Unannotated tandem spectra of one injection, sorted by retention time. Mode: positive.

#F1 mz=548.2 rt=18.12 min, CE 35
247.1	8
265.1	19
434.2	5
477.1	10
495.0	85
495.6	3
512.3	9
512.9	100
513.7	3

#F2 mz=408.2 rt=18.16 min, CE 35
193.1	5
211.1	44
227.2	11
228.4	34
229.1	100
390.0	19
390.9	61

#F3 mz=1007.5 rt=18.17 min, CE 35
355.4	9
485.2	5
502.4	10
541.2	3
589.4	8
590.3	10
596.0	3
607.3	100
608.3	22
626.3	4
670.2	4
688.4	8
708.4	13
737.3	12
738.5	3
754.3	3
755.3	12
756.4	6
771.4	8
789.1	3
874.2	6
884.3	28
885.4	14
902.4	59
903.3	16
958.8	3
989.5	8
990.5	6

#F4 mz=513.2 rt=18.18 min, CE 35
152.0	3
157.5	2
189.1	3
193.2	3
211.3	3
213.1	2
229.2	6
235.3	3
247.1	11
265.3	35
281.5	3
344.2	3
373.0	2
395.1	2
406.5	2
407.8	3
451.0	7
477.2	36
495.0	100
499.2	2
513.1	2

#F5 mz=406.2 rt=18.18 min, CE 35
209.2	14
227.1	100
228.2	3
387.2	2
388.5	7
389.1	6

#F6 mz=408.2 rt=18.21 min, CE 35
193.1	4
211.1	37
227.1	5
228.6	50
229.2	100
388.9	4
390.1	17
390.8	54

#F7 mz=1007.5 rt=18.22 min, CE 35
355.3	11
474.4	3
475.4	4
502.3	11
541.2	5
589.4	8
590.3	6
607.3	100
608.3	28
626.5	4
670.2	6
688.5	4
708.3	22
709.4	10
713.3	3
727.5	3
737.3	5
755.4	13
771.2	8
772.4	5
801.3	4
821.3	6
884.4	28
885.5	6
902.3	66
903.4	10
989.4	7
990.6	3

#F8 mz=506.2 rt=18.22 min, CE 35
269.2	5
315.2	100
316.3	16
401.2	3
402.3	3
460.2	8
461.2	29
462.2	8
478.2	46
479.2	14
488.2	4
489.2	55
490.3	16

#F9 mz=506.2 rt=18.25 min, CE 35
269.2	5
298.3	2
315.2	100
316.2	16
460.3	8
461.3	27
462.3	7
478.2	48
479.3	14
488.2	7
489.2	56
490.2	14

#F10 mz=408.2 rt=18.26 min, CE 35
193.1	3
211.2	20
228.5	10
229.1	100
389.1	2
390.0	5
390.8	17

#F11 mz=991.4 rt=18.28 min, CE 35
289.2	5
303.5	5
433.3	100
434.4	12
455.3	11
477.3	10
547.2	9
559.4	5
600.3	6
667.1	11
680.7	15
766.3	10
768.1	15
776.4	7
791.4	16
811.2	16
828.5	5
829.6	22

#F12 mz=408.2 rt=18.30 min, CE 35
193.2	2
211.1	23
227.3	2
229.1	100
389.2	9
390.4	7
391.1	7

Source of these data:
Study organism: Glycine max
Instrument: LTQ-FT (Thermo Fisher Scientific)
Run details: tissue: green seed; cultivar: Koitozairai; organism: Glycine max
Dataset: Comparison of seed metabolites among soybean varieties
